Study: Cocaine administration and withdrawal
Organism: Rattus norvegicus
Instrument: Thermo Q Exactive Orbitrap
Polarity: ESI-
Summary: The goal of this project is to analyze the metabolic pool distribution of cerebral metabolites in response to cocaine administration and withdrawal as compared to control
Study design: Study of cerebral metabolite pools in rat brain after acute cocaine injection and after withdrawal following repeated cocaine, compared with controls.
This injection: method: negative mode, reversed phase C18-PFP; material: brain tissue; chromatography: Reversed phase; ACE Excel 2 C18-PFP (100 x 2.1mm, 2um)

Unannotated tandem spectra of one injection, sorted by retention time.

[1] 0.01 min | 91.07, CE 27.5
58.81:52 70.95:70 88.99:37 91.00:999

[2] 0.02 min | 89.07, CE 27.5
88.07:71 89.05:999

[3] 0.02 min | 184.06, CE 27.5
56.95:86 69.03:42 85.22:66 87.12:29 89.01:999 93.06:168 100.91:258 108.92:31 110.92:29 113.00:90 116.95:37 121.24:89 124.86:175 127.05:65 136.82:59 138.95:835 140.09:109 140.95:218 141.97:45 155.07:239 156.88:29 164.96:636 166.04:317 166.78:88 168.04:113

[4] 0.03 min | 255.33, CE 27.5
144.17:39 155.04:88 182.11:88 184.15:22 197.09:43 199.04:65 200.87:36 210.29:91 211.02:56 225.39:32 226.94:83 234.19:50 236.87:999 237.78:76 239.08:59 246.17:129 246.86:53 255.08:392

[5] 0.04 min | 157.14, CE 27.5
84.87:9 98.95:6 100.99:12 111.01:24 112.98:63 114.90:14 116.97:9 129.04:7 139.09:47 157.04:999

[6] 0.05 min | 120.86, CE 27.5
77.02:13 120.94:999

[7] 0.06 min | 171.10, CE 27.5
82.11:13 98.81:18 101.03:10 106.07:11 109.06:9 112.67:23 125.12:71 126.11:50 127.12:355 128.20:67 140.06:14 141.06:19 142.99:24 151.87:41 152.99:170 154.08:61 154.91:14 171.08:999

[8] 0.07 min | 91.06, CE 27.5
58.94:48 70.99:91 88.80:24 90.92:999

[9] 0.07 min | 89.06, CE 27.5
88.11:90 88.95:999

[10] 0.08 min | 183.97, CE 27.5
57.03:59 68.94:96 86.91:52 88.80:832 92.10:33 95.92:35 97.04:22 101.13:112 108.59:65 109.27:35 111.08:74 112.85:55 120.90:139 123.67:31 125.85:120 136.89:27 139.01:999 140.08:78 140.98:79 144.88:60 154.84:122 156.95:27 164.99:726 166.10:162 167.09:126

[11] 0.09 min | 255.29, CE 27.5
110.96:38 113.86:21 148.18:34 149.11:27 210.83:53 228.25:44 236.03:69 236.87:999 237.97:109 247.16:25 253.75:22 255.24:461

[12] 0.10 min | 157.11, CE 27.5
100.97:5 110.72:11 112.15:9 112.94:45 113.75:13 117.01:10 127.07:9 127.75:19 129.00:13 138.94:52 157.07:999
